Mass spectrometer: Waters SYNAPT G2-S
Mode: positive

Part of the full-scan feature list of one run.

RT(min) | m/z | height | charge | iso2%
1.13 | 277.066 | 3.4e2 | - | -
1.13 | 403.140 | 2.8e2 | - | -
1.13 | 414.179 | 2.7e2 | - | -
1.13 | 470.137 | 1.7e2 | - | -
1.13 | 318.094 | 1.7e2 | - | -
1.13 | 883.381 | 1.6e2 | - | -
1.13 | 316.081 | 4.2e2 | - | -
1.13 | 714.294 | 3.0e2 | - | -
1.13 | 260.988 | 2.6e2 | - | -
1.13 | 529.193 | 3.3e2 | - | -
1.13 | 161.094 | 1.5e2 | - | -
1.14 | 573.235 | 2.3e2 | - | -
1.14 | 150.985 | 2.2e2 | - | -
1.14 | 400.141 | 1.7e2 | - | -
1.14 | 59.060 | 1.3e2 | - | -
1.17 | 474.181 | 3.5e2 | - | -
1.17 | 107.015 | 2.5e2 | - | -
1.17 | 361.113 | 2.0e2 | - | -
1.17 | 741.305 | 2.5e2 | - | -
1.17 | 210.076 | 2.3e2 | - | -
1.18 | 226.107 | 3.1e2 | - | -
1.18 | 122.080 | 2.6e2 | - | -
1.18 | 329.111 | 4.2e2 | - | -
1.18 | 272.937 | 2.3e2 | - | -
1.19 | 400.133 | 2.9e2 | - | -
1.19 | 111.010 | 1.7e2 | - | -
1.19 | 454.152 | 3.9e2 | - | -
1.19 | 122.059 | 2.8e2 | - | -
1.19 | 104.070 | 2.5e2 | - | -
1.19 | 545.214 | 2.5e2 | - | -
1.19 | 183.111 | 2.1e2 | - | -
1.19 | 272.882 | 2.0e2 | - | -
1.19 | 422.190 | 2.8e2 | - | -
1.19 | 170.975 | 2.7e2 | - | -
1.19 | 432.158 | 2.1e2 | - | -
1.19 | 785.331 | 1.6e2 | - | -
1.20 | 157.972 | 2.8e2 | - | -
1.20 | 238.997 | 4.4e2 | - | -
1.20 | 180.103 | 3.6e2 | - | -
1.20 | 289.086 | 2.8e2 | - | -
